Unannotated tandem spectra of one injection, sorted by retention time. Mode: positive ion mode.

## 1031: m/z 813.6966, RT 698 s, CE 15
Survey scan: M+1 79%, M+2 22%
813.688, 100; 787.469, 4; 748.448, 7; 719.413, 7; 615.735, 3; 601.481, 5; 585.491, 4; 569.411, 4; 508.938, 4; 446.366, 4; 405.336, 4; 378.053, 3; 337.062, 4; 240.056, 8; 111.955, 6; 109.102, 4

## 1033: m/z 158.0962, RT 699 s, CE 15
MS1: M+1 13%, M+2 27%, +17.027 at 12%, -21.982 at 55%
158.099, 73; 143.072, 33; 142.869, 31; 141.890, 100; 139.894, 33; 134.963, 61; 127.939, 43; 125.982, 34; 121.076, 33; 119.064, 57; 111.978, 38; 109.941, 51; 109.851, 29; 106.022, 31; 105.042, 39; 100.136, 39

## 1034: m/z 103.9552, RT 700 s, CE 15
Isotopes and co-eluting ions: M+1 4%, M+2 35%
101.881, 100

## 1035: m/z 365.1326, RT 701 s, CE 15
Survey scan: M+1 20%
327.233, 48; 327.081, 60; 326.971, 36; 312.368, 67; 309.081, 100; 294.938, 52; 266.178, 76; 239.184, 64; 213.100, 98; 130.152, 45

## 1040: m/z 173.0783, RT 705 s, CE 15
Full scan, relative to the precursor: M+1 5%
170.097, 33; 145.089, 58; 144.080, 42; 143.069, 31; 135.092, 29; 134.068, 40; 133.087, 54; 132.081, 100; 131.059, 35; 127.054, 58; 120.056, 94; 103.054, 31

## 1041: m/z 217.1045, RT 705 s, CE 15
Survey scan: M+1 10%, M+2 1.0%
217.107, 91; 204.094, 63; 204.083, 70; 202.079, 53; 177.117, 74; 176.108, 77; 175.102, 44; 174.122, 100; 160.087, 42; 148.088, 35; 146.083, 35; 143.073, 42; 142.848, 42; 119.059, 74

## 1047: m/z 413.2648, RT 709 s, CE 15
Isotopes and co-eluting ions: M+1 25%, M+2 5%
413.270, 80; 413.260, 21; 395.170, 33; 372.246, 27; 371.238, 43; 310.214, 59; 289.151, 27; 211.119, 33; 182.826, 47; 168.981, 41; 160.073, 57; 155.034, 61; 144.119, 100; 121.103, 75

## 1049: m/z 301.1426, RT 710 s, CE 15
288.233, 63; 284.235, 87; 243.121, 100; 242.083, 63; 230.142, 50; 145.073, 53

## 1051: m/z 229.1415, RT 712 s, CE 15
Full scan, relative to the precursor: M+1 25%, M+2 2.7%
223.098, 81; 212.239, 70; 202.101, 72; 190.111, 62; 190.099, 62; 189.117, 91; 189.112, 66; 188.145, 74; 174.128, 64; 174.090, 53; 168.114, 64; 162.078, 68; 158.062, 64; 148.090, 100; 144.052, 53; 137.102, 77; 126.902, 49; 118.063, 51

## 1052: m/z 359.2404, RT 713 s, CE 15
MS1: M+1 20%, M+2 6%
359.241, 100; 351.355, 3; 342.246, 8; 328.897, 6; 320.061, 6; 300.198, 4; 268.301, 3; 263.813, 3; 249.252, 3; 242.188, 3; 207.997, 3; 175.992, 3; 162.071, 8; 137.985, 3; 132.079, 5; 114.015, 3; 107.951, 9

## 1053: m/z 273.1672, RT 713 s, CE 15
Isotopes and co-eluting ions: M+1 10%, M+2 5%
273.165, 100; 239.279, 10; 232.255, 19; 215.051, 10; 214.157, 12; 213.117, 17; 212.857, 13; 212.063, 19; 175.096, 19; 157.089, 7; 154.052, 8; 139.142, 14; 127.942, 7; 122.067, 10

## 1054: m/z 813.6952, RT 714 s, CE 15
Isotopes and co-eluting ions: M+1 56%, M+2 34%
813.707, 19; 813.687, 100; 704.196, 16; 675.855, 7; 667.608, 9; 665.771, 18; 649.063, 7; 613.472, 8; 587.446, 9; 571.474, 9; 563.506, 7; 563.037, 12; 537.498, 11; 535.836, 7; 479.398, 7; 450.859, 5; 173.136, 10; 120.096, 12

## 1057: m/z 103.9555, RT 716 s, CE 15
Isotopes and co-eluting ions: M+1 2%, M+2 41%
101.985, 83; 101.934, 100

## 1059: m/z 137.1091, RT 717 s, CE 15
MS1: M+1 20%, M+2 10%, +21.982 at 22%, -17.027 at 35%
137.107, 58; 123.086, 100; 122.062, 76; 119.000, 81; 118.003, 77; 109.010, 73; 108.079, 76

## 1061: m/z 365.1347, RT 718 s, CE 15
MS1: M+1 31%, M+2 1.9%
365.138, 100; 337.271, 27; 326.962, 41; 325.135, 22; 321.245, 38; 312.206, 33; 308.145, 36; 258.144, 36; 161.139, 33; 156.093, 27; 133.828, 41

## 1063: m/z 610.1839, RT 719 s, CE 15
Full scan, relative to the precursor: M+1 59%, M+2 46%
610.186, 11; 610.175, 12; 483.783, 8; 401.989, 11; 400.985, 29; 375.169, 10; 357.065, 9; 356.073, 39; 355.070, 100; 316.946, 9; 283.049, 22; 281.053, 54; 268.991, 8; 268.000, 27; 266.999, 79; 223.082, 13; 221.084, 59; 147.065, 21

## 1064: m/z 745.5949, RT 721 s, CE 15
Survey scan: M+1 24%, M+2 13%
745.591, 100; 714.237, 13; 658.164, 22; 646.659, 16; 595.483, 20; 550.492, 14; 535.478, 14; 504.543, 32; 491.334, 13; 489.365, 12; 489.355, 14; 489.341, 20; 413.251, 16; 336.904, 15; 283.266, 24; 241.855, 20; 196.109, 16; 106.856, 21

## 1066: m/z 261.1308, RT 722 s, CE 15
250.146, 53; 246.187, 44; 232.111, 49; 203.010, 100; 190.075, 46; 181.131, 49; 155.056, 44; 147.121, 79; 120.079, 35; 110.919, 35; 105.071, 93

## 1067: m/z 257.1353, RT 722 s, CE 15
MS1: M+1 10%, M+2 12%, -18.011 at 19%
257.136, 62; 240.121, 46; 216.125, 46; 212.204, 38; 197.075, 100; 184.112, 72; 184.088, 49; 177.118, 49; 158.100, 51; 154.064, 59; 147.108, 62; 122.086, 51; 112.089, 36

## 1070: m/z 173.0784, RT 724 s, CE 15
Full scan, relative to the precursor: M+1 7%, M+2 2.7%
173.077, 44; 159.102, 100; 156.948, 42; 156.081, 78; 148.087, 44; 144.083, 71; 144.078, 58; 142.054, 44; 135.105, 47; 132.057, 64; 120.082, 58; 119.057, 40; 116.010, 51; 105.041, 33; 101.040, 42

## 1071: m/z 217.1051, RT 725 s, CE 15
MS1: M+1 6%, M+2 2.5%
217.109, 54; 217.102, 94; 200.102, 50; 197.018, 35; 192.089, 39; 189.116, 65; 188.145, 41; 188.080, 32; 176.120, 100; 159.102, 43; 158.094, 50; 149.113, 46; 146.093, 52; 144.092, 52; 128.052, 57; 121.074, 43; 110.062, 43; 106.064, 44

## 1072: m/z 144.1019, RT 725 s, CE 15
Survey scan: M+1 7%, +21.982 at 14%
144.102, 100; 105.954, 28

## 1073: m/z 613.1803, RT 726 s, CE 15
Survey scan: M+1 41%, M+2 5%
537.755, 24; 491.048, 19; 409.874, 21; 402.986, 18; 358.072, 22; 357.069, 100; 356.071, 22; 355.073, 28; 337.878, 35; 283.054, 28; 281.052, 43; 269.003, 18; 268.988, 25; 268.002, 43; 267.002, 51; 239.096, 20; 223.086, 24; 149.044, 23

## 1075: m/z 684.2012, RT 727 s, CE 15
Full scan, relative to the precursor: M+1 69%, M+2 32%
684.195, 14; 458.729, 11; 430.090, 19; 429.088, 55; 415.037, 12; 356.067, 15; 355.070, 79; 342.018, 41; 341.017, 100; 297.737, 11; 282.049, 11; 281.051, 14; 266.999, 47; 222.085, 12; 221.084, 45; 207.032, 31; 147.067, 24; 141.090, 11

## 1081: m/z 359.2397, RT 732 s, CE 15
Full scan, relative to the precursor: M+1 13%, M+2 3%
359.243, 100; 353.236, 17; 351.794, 16; 348.932, 17; 331.952, 19; 322.389, 23; 280.974, 33; 270.223, 26; 260.728, 18; 255.780, 17; 250.901, 20; 243.229, 17; 219.861, 21; 199.027, 16; 188.191, 24; 153.162, 28; 109.089, 16; 109.074, 34

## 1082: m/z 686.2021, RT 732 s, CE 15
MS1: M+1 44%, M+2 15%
596.879, 19; 431.086, 37; 429.091, 28; 357.062, 19; 356.073, 59; 344.010, 30; 343.017, 54; 342.020, 85; 341.018, 100; 282.049, 53; 269.000, 20; 223.085, 42; 223.072, 22; 221.089, 46; 221.082, 25; 207.036, 47; 207.030, 58; 147.067, 40

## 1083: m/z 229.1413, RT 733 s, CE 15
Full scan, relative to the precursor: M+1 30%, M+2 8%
229.142, 100; 199.124, 47; 188.079, 35; 176.142, 38; 174.143, 80; 174.126, 40; 162.106, 58; 161.109, 67; 150.102, 40; 147.091, 51; 147.087, 94; 144.078, 51; 136.091, 33; 132.048, 67; 122.098, 56; 119.055, 58; 115.054, 38; 106.068, 40

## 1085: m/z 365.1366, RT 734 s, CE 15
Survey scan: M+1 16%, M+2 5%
365.135, 100; 310.141, 59; 281.102, 64; 267.117, 87; 230.988, 41; 210.080, 56; 141.055, 46; 117.870, 67

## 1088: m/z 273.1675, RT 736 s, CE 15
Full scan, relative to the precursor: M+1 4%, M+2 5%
273.169, 100; 231.147, 34; 208.823, 44; 199.252, 47; 178.070, 63; 175.067, 52; 173.103, 34; 162.093, 61; 147.093, 22; 133.850, 22; 120.083, 29; 109.063, 29

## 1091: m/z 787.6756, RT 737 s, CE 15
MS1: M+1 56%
787.677, 100; 771.251, 29; 663.244, 23; 571.411, 24; 567.380, 26; 559.473, 27; 531.373, 19; 518.747, 23; 505.508, 26; 491.368, 21; 491.030, 39; 468.337, 25; 406.166, 25; 375.443, 24; 369.214, 25; 276.925, 24; 219.774, 25; 105.028, 42

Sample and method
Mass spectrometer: Waters SYNAPT G2-S
